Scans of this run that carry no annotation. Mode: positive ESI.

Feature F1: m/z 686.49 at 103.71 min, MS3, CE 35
m/z|RelativeIntensity
226.8819|0.154
229.0526|0.117
230.1839|0.089
297.1615|0.095
325.5084|0.128
326.3676|0.115
328.1568|0.192
343.3913|0.081
396.2919|0.240
413.3470|0.108
414.2788|0.098
423.5162|0.106
424.2759|0.211
437.1512|0.078
441.2216|0.894
442.2324|1.000
456.3831|0.082
459.2407|0.102
460.3964|0.167
509.2670|0.265
510.2764|0.321
526.3055|0.082
527.3616|0.172
537.2960|0.383
554.5234|0.243
555.4079|0.474
573.4079|0.245
668.6094|0.257

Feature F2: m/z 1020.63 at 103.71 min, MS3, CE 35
m/z|RelativeIntensity
395.2984|0.183
419.9015|0.294
442.3618|0.121
554.5209|0.168
556.5157|0.150
561.3250|0.105
570.6263|0.117
579.2236|0.125
660.5420|0.235
661.4283|0.282
665.4293|0.106
667.4028|0.338
668.7371|0.432
669.5204|0.169
677.3671|0.099
696.5791|0.111
791.0728|0.330
791.8763|0.276
794.3484|0.101
860.4645|0.183
861.7373|0.210
878.2925|0.093
889.5438|0.271
906.2227|0.302
907.4930|0.256
923.2640|0.118
1001.4451|0.217
1002.7397|1.000

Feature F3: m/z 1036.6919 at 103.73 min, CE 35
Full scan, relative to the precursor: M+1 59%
m/z|RelativeIntensity
370.2356|0.021
441.3840|0.096
455.2317|0.022
465.4109|0.023
483.2802|0.041
508.0735|0.034
536.3904|0.044
554.3053|0.089
572.4583|0.032
578.4310|0.044
596.2816|0.114
667.5745|0.088
677.3680|0.041
685.4703|1.000
695.2965|0.109
711.5675|0.027
774.3535|0.023
792.5066|0.065
808.5277|0.097
810.3534|0.039
877.4198|0.095
887.4313|0.041
905.5052|0.163
921.6034|0.029
923.4941|0.166
1000.5020|0.034
1008.5850|0.037
1018.5999|0.542

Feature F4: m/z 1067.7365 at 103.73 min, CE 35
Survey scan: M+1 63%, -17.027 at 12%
m/z|RelativeIntensity
356.2015|0.101
366.3366|0.097
441.6589|0.210
458.9135|0.206
470.1493|0.200
496.2677|0.201
525.3193|0.123
573.5175|0.128
590.6285|0.217
685.5179|0.316
690.6973|0.257
703.4036|0.746
704.3523|0.796
771.0266|0.231
780.5637|0.102
911.8013|0.221
938.5205|0.380
953.9034|0.364
956.5643|0.920
969.7042|0.089
1010.7737|0.269
1023.6642|0.145
1033.5948|0.421
1051.5122|1.000

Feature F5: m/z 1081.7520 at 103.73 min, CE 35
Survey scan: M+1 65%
m/z|RelativeIntensity
717.8132|0.222
728.9417|0.103
740.7507|0.455
856.3693|0.187
958.7292|0.327
1023.0728|0.369
1046.5762|1.000
1064.8496|0.103

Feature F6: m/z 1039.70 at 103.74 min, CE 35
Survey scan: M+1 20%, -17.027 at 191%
m/z|RelativeIntensity
442.3571|0.072
484.0737|0.062
555.4275|0.060
579.4325|0.062
598.4143|0.143
668.4643|0.073
669.4577|0.073
679.4515|0.057
685.6184|0.110
686.5178|0.425
687.4786|0.680
688.5677|0.533
696.2051|0.079
697.5619|0.077
712.5504|0.065
795.4712|0.058
809.4290|0.079
810.4241|0.065
811.5747|0.080
879.5851|0.119
880.4214|0.160
907.6987|0.143
908.6493|0.268
924.4901|0.092
925.5647|0.108
926.5562|0.213
1003.6853|0.070
1021.5300|1.000

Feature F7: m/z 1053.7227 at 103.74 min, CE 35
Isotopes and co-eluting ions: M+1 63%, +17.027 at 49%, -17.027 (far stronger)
m/z|RelativeIntensity
569.5719|0.590
580.4243|0.397
595.5886|0.447
682.3763|0.145
699.5412|0.312
700.5161|1.000
701.5089|0.293
702.6856|0.485
713.4347|0.280
716.2824|0.190
824.4355|0.272
826.5448|0.651
841.1345|0.119
894.0752|0.681
907.3120|0.498
920.5917|0.158
922.8334|0.638
1035.6226|0.120

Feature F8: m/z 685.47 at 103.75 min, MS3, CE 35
m/z|RelativeIntensity
227.0277|0.112
228.8527|0.030
281.0207|0.038
296.0257|0.023
326.1868|0.067
328.2612|0.119
342.2151|0.098
395.2009|0.247
396.1185|0.026
409.4184|0.034
413.2330|0.058
423.2539|0.111
427.0143|0.039
441.2860|1.000
455.2350|0.225
459.2573|0.181
508.2210|0.256
509.3755|0.056
526.4359|0.075
536.3288|0.307
550.3188|0.022
554.3519|0.366
568.2520|0.050
572.4282|0.108
622.4255|0.027
639.5424|0.045
649.4386|0.048
667.4080|0.167

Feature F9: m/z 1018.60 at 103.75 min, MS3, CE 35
m/z|RelativeIntensity
296.1270|0.071
352.2711|0.086
447.1086|0.133
554.4308|0.299
560.3192|0.136
578.1027|0.230
621.6230|0.083
631.5131|0.081
659.3162|0.486
667.5065|1.000
677.6592|0.096
695.0616|0.095
708.5867|0.086
719.5698|0.074
774.2791|0.246
789.0897|0.322
790.4119|0.314
842.2758|0.085
859.2408|0.283
860.2955|0.111
877.5457|0.111
887.6246|0.917
902.4902|0.210
905.3557|0.188
931.7944|0.221
933.8837|0.064
990.6525|0.213
1000.6704|0.805

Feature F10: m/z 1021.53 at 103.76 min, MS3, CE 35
m/z|RelativeIntensity
397.4353|0.213
561.1890|0.338
562.4155|0.916
658.9320|0.339
662.4139|0.541
668.5084|0.406
669.3352|1.000
670.4312|0.437
680.7081|0.202
695.4772|0.395
747.6261|0.541
777.7294|0.792
791.1659|0.682
791.7990|0.558
793.6226|0.194
795.7339|0.244
810.7341|0.591
861.2649|0.194
879.6576|0.274
887.5325|0.240
889.0612|0.202
890.0034|0.201
907.6675|0.248
908.6576|0.622
921.1614|0.241
985.3142|0.304
1002.9697|0.233
1003.7772|0.535

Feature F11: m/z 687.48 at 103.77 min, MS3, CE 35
m/z|RelativeIntensity
227.1776|0.093
228.4234|0.192
245.2284|0.108
282.2462|0.244
296.0282|0.115
328.3571|0.189
343.2918|0.201
398.3754|0.109
413.1491|0.084
424.2932|0.337
425.2798|0.332
439.2840|0.122
441.2137|0.342
442.6036|0.384
443.3659|1.000
456.8510|0.161
459.2130|0.112
527.2297|0.088
536.3206|0.377
537.2448|0.120
552.3693|0.119
555.4642|0.196
556.3078|0.609
569.2430|0.168
574.2073|0.189
624.7559|0.084
651.6113|0.337
669.3854|0.305

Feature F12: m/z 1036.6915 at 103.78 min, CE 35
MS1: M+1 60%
m/z|RelativeIntensity
395.1400|0.039
441.3481|0.095
465.2758|0.025
483.2715|0.036
508.3801|0.026
526.2972|0.028
536.4032|0.022
554.4266|0.058
572.4850|0.038
578.3048|0.056
596.4384|0.096
649.3259|0.023
667.5173|0.091
677.3665|0.055
685.4639|1.000
695.4531|0.071
790.5222|0.021
792.4298|0.061
806.4653|0.022
808.6007|0.062
810.4160|0.026
877.5354|0.109
887.4652|0.039
905.5188|0.202
923.5323|0.173
1000.5586|0.024
1008.6495|0.036
1018.6736|0.492

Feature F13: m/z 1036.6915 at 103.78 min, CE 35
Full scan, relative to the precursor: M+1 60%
m/z|RelativeIntensity
441.2648|0.118
483.1415|0.056
536.2212|0.050
554.4139|0.077
578.3451|0.049
596.2986|0.130
597.3898|0.054
667.5106|0.106
668.6068|0.042
677.4109|0.064
678.5068|0.040
685.4559|1.000
686.4650|0.507
695.4076|0.099
696.3965|0.079
709.4233|0.043
792.4980|0.050
793.4558|0.045
808.4849|0.065
809.5939|0.062
877.5027|0.098
878.5668|0.069
905.4946|0.159
906.6113|0.184
923.5312|0.129
924.6357|0.121
1018.5780|0.371
1019.6268|0.469

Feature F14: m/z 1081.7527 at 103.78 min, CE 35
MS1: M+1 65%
m/z|RelativeIntensity
286.1382|0.299
526.2386|0.226
685.5581|0.153
729.6903|0.203
738.6288|0.694
739.7832|0.203
983.8303|0.614
1045.8828|1.000
1063.3789|0.848

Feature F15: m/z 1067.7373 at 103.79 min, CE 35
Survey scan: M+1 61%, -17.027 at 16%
m/z|RelativeIntensity
372.1320|0.489
441.6556|0.430
455.4011|0.609
514.9973|0.339
554.3707|0.286
566.5850|0.297
572.1124|0.792
573.2808|0.365
605.3740|0.255
673.6246|0.458
684.9164|0.612
686.4148|0.370
692.2416|0.370
702.6254|0.291
703.5753|0.419
704.5531|0.475
724.2190|0.493
750.2755|0.598
797.6316|0.312
841.6168|0.662
910.6254|0.615
938.6473|0.760
956.8751|0.317
960.0740|0.433
1024.7029|0.307
1025.3867|0.573
1051.1208|0.532
1051.8523|1.000

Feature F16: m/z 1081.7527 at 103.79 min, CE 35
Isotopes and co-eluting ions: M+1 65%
m/z|RelativeIntensity
703.7855|0.377
731.2304|0.085
740.3730|0.214
742.7178|0.129
833.9119|0.291
836.7064|0.138
951.5192|0.252
968.4032|0.130
969.5015|0.099
1064.6389|1.000

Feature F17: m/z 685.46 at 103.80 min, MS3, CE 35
m/z|RelativeIntensity
199.0124|0.035
227.0826|0.077
229.1088|0.068
245.0204|0.037
280.9845|0.032
297.0936|0.032
326.0978|0.059
328.3089|0.148
342.2025|0.176
360.2878|0.115
395.2021|0.162
396.3558|0.025
413.1439|0.062
423.2529|0.215
441.3461|1.000
455.2333|0.140
459.2287|0.130
508.1041|0.129
509.5033|0.076
526.2346|0.148
536.2776|0.158
550.2626|0.027
554.3102|0.420
568.2891|0.023
572.4665|0.082
639.5273|0.050
649.4647|0.072
667.4935|0.247

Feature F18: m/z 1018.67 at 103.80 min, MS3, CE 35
m/z|RelativeIntensity
419.1514|0.087
441.2775|0.063
465.3953|0.062
519.5044|0.059
560.1772|0.262
578.3669|0.171
621.5430|0.108
649.2067|0.069
659.4266|0.346
667.4727|1.000
676.5002|0.087
677.3644|0.170
746.4028|0.098
774.5355|0.312
788.5070|0.067
789.5494|0.181
790.4813|0.176
808.5386|0.080
832.3291|0.065
859.5336|0.263
877.3937|0.096
887.5405|0.640
903.2168|0.075
904.1564|0.068
905.5573|0.381
931.5288|0.078
990.7395|0.145
1000.5742|0.444

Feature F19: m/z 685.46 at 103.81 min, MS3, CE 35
m/z|RelativeIntensity
227.0239|0.112
228.8810|0.049
281.0935|0.042
297.0002|0.032
323.8923|0.040
326.2136|0.053
328.1909|0.079
342.1887|0.080
360.2055|0.086
395.2034|0.194
413.4201|0.055
423.0621|0.214
437.1733|0.050
441.3173|1.000
455.2839|0.129
459.3554|0.199
508.2933|0.206
509.3220|0.058
526.4088|0.071
536.3931|0.182
549.9274|0.041
554.3128|0.340
568.3723|0.064
572.3422|0.067
622.3278|0.039
639.4571|0.041
649.7048|0.035
667.4377|0.240

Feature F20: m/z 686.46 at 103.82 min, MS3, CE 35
m/z|RelativeIntensity
199.1515|0.071
227.1627|0.361
281.3927|0.079
326.2593|0.176
328.1805|0.347
329.1165|0.114
342.0072|0.076
360.1603|0.082
395.1940|0.133
395.9915|0.069
410.3000|0.070
423.4031|0.137
441.3538|1.000
442.3391|0.632
455.2564|0.352
456.3082|0.069
508.2994|0.122
509.3593|0.165
527.1329|0.096
536.3699|0.237
554.3167|0.333
555.4278|0.467
569.2324|0.080
573.2266|0.068
640.5586|0.092
650.5392|0.160
667.5443|0.072
668.3959|0.262

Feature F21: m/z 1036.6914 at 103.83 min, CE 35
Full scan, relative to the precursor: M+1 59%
m/z|RelativeIntensity
423.2231|0.036
441.2970|0.108
465.3315|0.029
483.2711|0.045
501.4824|0.027
536.3676|0.040
554.3112|0.098
578.2930|0.046
596.3530|0.137
597.4890|0.031
667.4399|0.089
677.3727|0.044
685.4371|1.000
686.4233|0.172
695.4047|0.095
709.4453|0.027
792.4568|0.047
808.6981|0.065
810.4309|0.033
877.5065|0.135
905.4790|0.177
906.6105|0.050
923.5084|0.155
924.5663|0.036
991.5436|0.027
1008.6309|0.040
1018.5741|0.443
1019.7084|0.148

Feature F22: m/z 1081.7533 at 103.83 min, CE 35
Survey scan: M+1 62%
m/z|RelativeIntensity
418.7901|0.045
569.4940|0.209
598.4296|0.050
620.5032|0.105
703.9381|0.089
707.9025|0.074
728.5197|0.044
738.9750|0.106
739.8710|0.306
774.9485|0.125
788.4875|0.144
801.8884|0.046
827.1099|0.047
842.8433|0.060
857.7141|0.072
863.9458|0.107
881.6865|0.056
906.8812|0.116
922.8412|0.210
964.7701|0.046
1001.7694|0.061
1004.3015|0.057
1022.7307|0.428
1032.3243|0.165
1046.2046|0.115
1049.9031|0.134
1062.7581|0.131
1063.6600|1.000

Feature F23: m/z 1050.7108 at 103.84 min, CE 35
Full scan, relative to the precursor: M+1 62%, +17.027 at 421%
m/z|RelativeIntensity
342.1943|0.030
437.1105|0.032
455.3262|0.084
483.4004|0.029
540.2118|0.020
550.1962|0.043
568.4227|0.071
596.4326|0.073
610.2197|0.076
663.4353|0.023
681.5334|0.089
691.3890|0.046
695.3537|0.049
699.5108|1.000
709.3414|0.084
792.4069|0.046
806.5431|0.058
822.4646|0.058
824.5006|0.025
873.4586|0.025
891.4828|0.065
901.3124|0.020
919.5878|0.179
937.4470|0.165
1004.7018|0.028
1014.5315|0.042
1022.6145|0.030
1032.6024|0.487

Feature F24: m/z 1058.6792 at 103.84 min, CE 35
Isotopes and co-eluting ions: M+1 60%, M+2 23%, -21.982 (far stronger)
m/z|RelativeIntensity
391.4621|0.040
463.3289|0.197
481.3690|0.054
594.5527|0.161
618.3407|0.031
653.4829|0.020
671.4996|0.044
707.5269|0.762
716.7440|0.050
726.5780|0.026
742.6228|0.210
796.7034|0.022
814.5621|1.000
815.5055|0.022
832.5751|0.060
915.6359|0.035
927.5432|0.030
931.8010|0.021
945.6362|0.576
959.6737|0.021
960.7396|0.059
970.7850|0.024
986.7944|0.275
1014.7456|0.022
1030.6985|0.113
1040.7439|0.135

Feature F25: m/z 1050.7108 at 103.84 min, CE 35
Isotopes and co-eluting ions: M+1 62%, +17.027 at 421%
m/z|RelativeIntensity
441.2983|0.043
455.2473|0.157
550.3807|0.066
568.4889|0.081
596.4454|0.065
597.5363|0.081
610.4465|0.049
673.4187|0.068
681.2361|0.099
692.4685|0.060
695.2154|0.050
699.4084|1.000
700.5225|0.818
709.3183|0.072
710.5038|0.122
823.7089|0.077
891.4775|0.155
892.4963|0.196
906.3672|0.055
919.6036|0.090
920.4332|0.277
921.0580|0.055
937.0068|0.111
937.8475|0.073
938.6970|0.157
1023.2395|0.064
1032.5762|0.202
1033.6666|0.749

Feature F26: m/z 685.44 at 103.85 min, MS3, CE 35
m/z|RelativeIntensity
227.1036|0.132
229.1028|0.037
281.1263|0.034
295.5397|0.034
296.2792|0.023
326.1770|0.052
328.3257|0.072
342.1479|0.086
360.3356|0.047
395.2355|0.162
413.4063|0.072
423.1417|0.162
437.0008|0.043
441.2701|1.000
455.2183|0.130
459.3474|0.228
508.1747|0.226
509.2946|0.089
526.3865|0.102
535.7244|0.025
536.3698|0.240
550.1041|0.035
554.3348|0.425
568.4241|0.044
572.4117|0.099
639.3689|0.032
649.4240|0.064
667.4094|0.259

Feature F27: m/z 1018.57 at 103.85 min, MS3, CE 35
m/z|RelativeIntensity
352.3578|0.127
394.9069|0.190
419.4049|0.094
423.3555|0.102
446.9214|0.344
477.5565|0.082
483.0240|0.111
554.4401|0.086
560.1620|0.081
577.8790|0.192
596.6414|0.087
659.2818|0.134
667.5068|1.000
676.5677|0.211
677.4694|0.089
691.7355|0.088
772.5302|0.096
774.5164|0.510
787.9882|0.081
790.6292|0.154
840.7920|0.113
859.4033|0.710
887.4264|0.188
902.6018|0.144
905.5430|0.663
915.3038|0.080
990.5908|0.258
1000.6499|0.334

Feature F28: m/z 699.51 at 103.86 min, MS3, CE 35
m/z|RelativeIntensity
227.1277|0.047
241.0448|0.174
245.1507|0.048
295.3848|0.046
310.1349|0.100
310.9906|0.042
328.3182|0.092
340.2494|0.054
342.0190|0.092
366.4738|0.037
413.3553|0.045
423.3989|0.040
436.9266|0.209
455.3079|1.000
459.2487|0.291
469.3320|0.231
473.4870|0.082
536.6065|0.087
540.8012|0.167
550.2685|0.355
554.3893|0.042
568.4081|0.478
572.3315|0.050
582.4857|0.066
586.2971|0.040
635.4718|0.088
663.4179|0.101
681.5123|0.235

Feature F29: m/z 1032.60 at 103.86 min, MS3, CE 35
m/z|RelativeIntensity
341.9596|0.327
450.6357|0.183
479.5105|0.098
533.9052|0.259
560.2699|0.228
610.3058|0.084
643.3986|0.141
659.4123|0.173
662.8198|0.143
672.7623|0.096
673.5381|0.262
676.3824|0.186
681.4248|0.428
695.4350|0.129
788.7083|0.090
804.4142|0.092
805.0352|0.084
814.8812|0.094
822.7627|0.387
859.9274|0.326
874.4976|0.164
901.8021|0.258
919.6448|0.669
945.5565|0.117
986.7678|0.291
1004.5945|0.187
1014.4685|1.000
1015.4917|0.184

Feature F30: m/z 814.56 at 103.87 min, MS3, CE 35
m/z|RelativeIntensity
375.3215|0.022
391.4269|0.230
463.4321|0.958
592.5379|0.047
653.6580|0.081
671.3875|0.035
681.6241|0.029
685.6212|0.031
699.6943|0.038
716.6542|0.059
726.7527|0.050
742.6868|1.000
770.6536|0.044
796.7733|0.030

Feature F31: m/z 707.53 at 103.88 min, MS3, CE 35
m/z|RelativeIntensity
320.3796|0.021
365.4417|0.035
391.4608|0.180
463.3688|1.000
477.4321|0.027
481.4459|0.108
576.4941|0.074
594.5219|0.998

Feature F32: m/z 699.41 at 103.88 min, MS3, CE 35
m/z|RelativeIntensity
227.1448|0.100
242.8631|0.062
297.0336|0.069
313.9480|0.098
328.1077|0.128
340.4718|0.065
342.1371|0.224
356.1009|0.213
395.1820|0.061
409.4099|0.254
422.9374|0.162
437.0571|0.405
441.2116|0.320
455.3424|1.000
459.1265|0.231
469.4306|0.055
505.0067|0.088
522.3376|0.105
523.5157|0.067
540.4705|0.146
549.9278|0.058
550.6379|0.123
554.4489|0.158
568.4513|0.787
582.2912|0.189
584.9472|0.054
586.2155|0.072
681.5597|0.516

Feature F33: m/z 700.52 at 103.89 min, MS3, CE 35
m/z|RelativeIntensity
213.0953|0.169
241.0982|0.373
311.0909|0.449
341.2073|0.150
343.3804|0.111
384.3500|0.212
409.4192|0.238
410.4019|0.144
438.0236|0.114
442.1051|0.414
455.4877|0.389
456.4687|0.782
459.7291|0.294
466.3592|0.134
473.3835|0.270
474.5771|0.469
506.4691|0.133
509.2418|0.119
523.2759|1.000
541.6004|0.702
550.6376|0.230
551.4521|0.232
555.3307|0.479
564.0096|0.250
569.2951|0.340
654.5612|0.369
663.1475|0.438
682.5234|0.746

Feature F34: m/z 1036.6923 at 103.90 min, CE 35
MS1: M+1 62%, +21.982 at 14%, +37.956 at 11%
m/z|RelativeIntensity
441.3189|0.120
455.1465|0.044
483.2312|0.062
554.3701|0.100
578.4266|0.064
596.2845|0.146
597.3835|0.073
667.4530|0.083
668.4679|0.050
677.3534|0.054
678.3485|0.067
685.4388|1.000
686.4276|0.517
695.3313|0.097
696.3563|0.045
792.0387|0.042
793.5170|0.046
808.5404|0.077
809.5560|0.098
877.4666|0.094
878.4958|0.068
905.5055|0.216
906.5486|0.136
923.5680|0.120
924.6147|0.145
1000.5389|0.058
1018.5673|0.362
1019.5757|0.422

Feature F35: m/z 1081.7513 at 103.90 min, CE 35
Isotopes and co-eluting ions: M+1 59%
m/z|RelativeIntensity
313.8714|0.160
495.5157|0.084
643.8414|0.178
676.8033|0.104
711.5039|0.064
712.4482|0.153
713.0663|0.063
720.6828|0.105
730.7620|0.215
738.8943|0.099
739.7975|0.448
752.8293|0.077
806.5186|0.212
817.2515|0.109
818.2939|0.125
858.9065|0.149
899.9285|0.067
919.0027|0.078
950.8815|0.076
976.7322|0.068
993.9730|0.133
1005.2407|0.297
1021.3530|0.346
1023.9016|0.207
1046.6726|0.067
1063.1858|0.306
1063.8438|1.000
1064.6340|0.111

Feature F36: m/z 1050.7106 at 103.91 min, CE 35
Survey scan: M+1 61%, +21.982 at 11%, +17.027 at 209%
m/z|RelativeIntensity
455.3396|0.115
465.1923|0.069
551.2983|0.067
568.3390|0.072
596.3832|0.088
610.2208|0.082
681.4385|0.139
682.5245|0.117
692.2740|0.068
693.8051|0.062
699.4777|1.000
700.5729|0.890
709.4596|0.126
710.4262|0.071
789.5204|0.057
793.4551|0.060
806.5533|0.067
823.3345|0.200
824.6686|0.059
891.4619|0.093
892.5210|0.157
919.4193|0.200
920.5558|0.193
937.1687|0.095
938.5145|0.299
1023.6075|0.056
1032.7255|0.431
1033.6268|0.762

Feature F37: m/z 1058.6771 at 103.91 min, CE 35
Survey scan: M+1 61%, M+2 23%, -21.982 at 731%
m/z|RelativeIntensity
391.3570|0.078
463.3056|0.204
477.4130|0.021
481.3974|0.059
594.4709|0.182
618.5016|0.028
671.5916|0.039
707.5222|0.723
716.6517|0.038
717.6903|0.028
742.5604|0.190
796.6490|0.024
814.5698|1.000
828.6285|0.050
832.5968|0.056
915.7972|0.047
927.7546|0.026
945.6500|0.476
959.6415|0.062
960.7694|0.049
970.8513|0.035
986.7563|0.263
1014.7938|0.021
1030.7074|0.151
1040.7822|0.120

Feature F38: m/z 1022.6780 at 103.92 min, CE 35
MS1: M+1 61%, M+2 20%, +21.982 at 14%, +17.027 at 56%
m/z|RelativeIntensity
356.0660|0.060
441.2877|0.230
469.0035|0.066
536.3808|0.101
554.4047|0.168
564.3150|0.054
578.3146|0.060
582.2675|0.206
596.2483|0.137
653.4347|0.080
667.5229|0.087
671.4200|0.915
677.5746|0.071
681.4093|0.104
685.4368|0.933
695.4680|0.246
776.5169|0.060
792.3953|0.091
794.4589|0.173
863.4946|0.227
873.6564|0.061
891.4177|0.357
905.3705|0.076
909.6357|0.322
923.3949|0.139
986.5161|0.132
994.6884|0.075
1004.6483|1.000

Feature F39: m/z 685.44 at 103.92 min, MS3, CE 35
m/z|RelativeIntensity
201.1186|0.057
227.0612|0.127
229.2591|0.057
281.2526|0.053
296.4236|0.044
328.3232|0.075
342.1184|0.065
360.1436|0.120
395.2224|0.261
396.3259|0.051
409.1490|0.037
413.3317|0.033
423.1766|0.134
437.1777|0.049
441.3141|1.000
455.1230|0.277
459.2816|0.197
508.2794|0.295
509.3774|0.111
523.1369|0.028
526.4057|0.193
536.2421|0.223
554.4217|0.312
568.2562|0.070
572.5103|0.106
622.6434|0.030
649.5337|0.040
667.4138|0.294

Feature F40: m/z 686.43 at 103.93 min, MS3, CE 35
m/z|RelativeIntensity
227.0823|0.238
326.6047|0.073
328.1447|0.223
342.2794|0.099
360.1564|0.097
395.2192|0.221
397.2229|0.060
423.1923|0.268
424.1070|0.175
437.5354|0.090
441.2807|1.000
442.3262|0.178
454.8512|0.107
455.5795|0.147
456.3630|0.160
459.4279|0.109
508.2262|0.116
509.1008|0.079
526.3242|0.122
527.5127|0.090
536.6509|0.186
537.3179|0.063
554.3164|0.502
555.4324|0.332
572.4235|0.093
650.2093|0.119
667.4486|0.187
668.4688|0.270

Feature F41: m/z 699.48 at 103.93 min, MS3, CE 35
m/z|RelativeIntensity
213.0566|0.058
311.2220|0.063
322.3423|0.045
326.6475|0.040
327.9482|0.090
340.1960|0.194
342.0392|0.103
356.1923|0.089
395.4652|0.057
409.3848|0.089
422.9913|0.129
437.1301|0.291
441.3749|0.265
455.3650|1.000
459.1002|0.055
469.2158|0.242
521.8413|0.137
522.8555|0.146
536.5486|0.148
540.2454|0.228
550.3851|0.285
554.2212|0.172
568.2394|0.796
582.3987|0.392
586.4119|0.051
662.7068|0.080
663.4503|0.062
681.4584|0.398

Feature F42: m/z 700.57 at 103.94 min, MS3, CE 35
m/z|RelativeIntensity
227.9310|0.225
259.2967|0.184
296.3414|0.323
329.4241|0.164
342.1346|0.329
356.1820|0.167
357.1934|0.173
359.9449|0.208
361.2784|0.278
409.3353|0.317
409.9945|0.183
437.8988|0.493
441.3812|0.349
442.3068|1.000
455.2558|0.636
456.3892|0.943
470.4135|0.184
474.3644|0.668
520.2684|0.241
522.8777|0.163
527.2432|0.158
540.8265|0.214
550.9594|0.282
567.2722|0.229
568.3660|0.232
569.5469|0.622
583.6033|0.481
682.6176|0.232

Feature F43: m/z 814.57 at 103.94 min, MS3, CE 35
m/z|RelativeIntensity
334.6137|0.025
365.5059|0.037
391.4177|0.263
463.3436|0.538
485.1307|0.023
572.4523|0.024
592.2077|0.026
617.5589|0.021
653.7438|0.052
716.5805|0.089
726.7501|0.105
742.6395|1.000
770.6214|0.076

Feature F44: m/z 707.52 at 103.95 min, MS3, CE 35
m/z|RelativeIntensity
320.3875|0.042
369.7457|0.027
391.4073|0.159
462.6805|0.028
463.3497|0.989
477.4691|0.084
481.3256|0.053
576.3943|0.096
594.4714|1.000
608.5510|0.067

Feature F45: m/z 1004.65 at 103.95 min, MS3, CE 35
m/z|RelativeIntensity
433.0542|0.186
446.8724|0.240
518.0773|0.149
645.4824|0.174
653.6204|0.145
659.1429|0.272
662.6863|0.102
667.3679|0.542
677.5222|0.411
691.5720|0.153
707.5776|0.253
756.5109|0.328
760.1780|0.184
774.1901|0.224
775.5881|0.373
792.2083|0.111
794.5514|0.254
845.5819|0.664
863.3892|0.174
873.5585|0.389
888.5897|0.398
891.5388|0.408
905.3427|0.249
917.6255|0.234
919.7222|0.227
969.5481|0.145
976.4727|0.725
986.6000|1.000

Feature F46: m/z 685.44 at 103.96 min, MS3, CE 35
m/z|RelativeIntensity
199.1629|0.043
200.8297|0.032
227.0309|0.132
229.0049|0.050
295.9150|0.093
297.2050|0.030
328.2295|0.243
340.1616|0.082
341.9694|0.187
360.2048|0.216
395.0897|0.543
396.0831|0.107
423.0043|0.366
441.2485|1.000
455.1317|0.083
459.4745|0.131
469.6343|0.039
507.9686|0.263
509.5995|0.146
526.1295|0.210
536.2901|0.281
553.8370|0.065
554.4908|0.879
568.4985|0.042
572.3153|0.209
622.5477|0.032
639.4231|0.058
667.4617|0.434

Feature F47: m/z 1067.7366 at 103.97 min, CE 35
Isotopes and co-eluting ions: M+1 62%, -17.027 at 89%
m/z|RelativeIntensity
388.3336|0.151
470.0704|0.655
617.5123|0.243
709.3491|0.309
724.8310|0.237
751.3231|0.307
755.6746|0.243
787.6478|0.125
822.7190|0.230
827.4745|0.256
919.9771|0.690
953.2587|0.172
971.9961|0.603
1032.0680|0.124
1049.5637|1.000

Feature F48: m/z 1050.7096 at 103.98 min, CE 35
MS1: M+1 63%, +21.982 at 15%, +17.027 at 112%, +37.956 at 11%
m/z|RelativeIntensity
455.2378|0.082
568.2880|0.072
596.2769|0.132
611.4114|0.059
681.5056|0.092
682.4846|0.061
685.4006|0.118
686.4628|0.063
695.4353|0.060
699.4594|1.000
700.4696|0.738
710.3644|0.122
806.2863|0.063
822.7659|0.134
823.6014|0.070
892.5370|0.143
905.9254|0.054
906.7020|0.058
919.5488|0.124
920.6093|0.214
923.5658|0.057
924.4170|0.068
936.9589|0.089
937.8419|0.108
938.7915|0.137
1015.5669|0.068
1032.5271|0.302
1033.6876|0.681

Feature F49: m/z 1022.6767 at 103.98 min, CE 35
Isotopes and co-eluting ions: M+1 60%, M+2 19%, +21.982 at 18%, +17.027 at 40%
m/z|RelativeIntensity
342.4233|0.044
423.2639|0.069
441.3210|0.120
455.4521|0.070
469.2672|0.110
554.3439|0.135
564.1019|0.085
582.1909|0.128
596.3475|0.050
649.3154|0.054
653.5060|0.077
665.1062|0.060
667.4088|0.092
671.5528|0.475
677.2588|0.053
679.5240|0.067
681.4449|0.088
685.4816|0.725
695.3871|0.112
778.5052|0.143
794.6407|0.221
863.0353|0.044
863.6426|0.139
891.4886|0.395
909.6212|0.235
923.4838|0.139
977.3323|0.113
1004.6543|1.000

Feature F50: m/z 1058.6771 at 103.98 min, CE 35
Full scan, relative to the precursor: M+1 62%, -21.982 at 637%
m/z|RelativeIntensity
391.3533|0.059
463.3484|0.251
477.4338|0.037
481.3959|0.051
594.4669|0.183
608.5446|0.021
618.4520|0.022
671.5594|0.040
707.5037|0.753
716.7202|0.027
742.5513|0.156
796.4700|0.031
814.5433|1.000
828.6566|0.124
832.5437|0.071
915.8821|0.037
927.6681|0.032
945.1298|0.068
945.7452|0.454
959.6860|0.095
960.7578|0.044
970.7839|0.023
986.8336|0.269
1030.7549|0.168
1040.6970|0.137

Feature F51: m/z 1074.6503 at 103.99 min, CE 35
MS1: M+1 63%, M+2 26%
m/z|RelativeIntensity
463.3275|0.050
479.3271|0.102
609.6165|0.065
610.4432|0.096
721.5840|0.117
722.7991|0.325
723.6495|0.583
758.6616|0.080
814.6753|0.075
815.5731|0.185
816.5022|0.071
829.5911|0.268
830.5780|1.000
831.6162|0.075
844.6543|0.120
946.7135|0.052
960.7020|0.194
961.7809|0.413
975.7390|0.107
976.7124|0.088
986.7291|0.046
1001.8970|0.082
1002.8494|0.284
1030.8909|0.043
1045.7472|0.079
1046.7290|0.215
1055.6973|0.081
1056.7368|0.152

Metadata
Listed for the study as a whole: food metagenome, blank sample
Mass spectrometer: LTQ-FT (Thermo Fisher Scientific)
Sample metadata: organism: food metagenome; food: Natto
Title: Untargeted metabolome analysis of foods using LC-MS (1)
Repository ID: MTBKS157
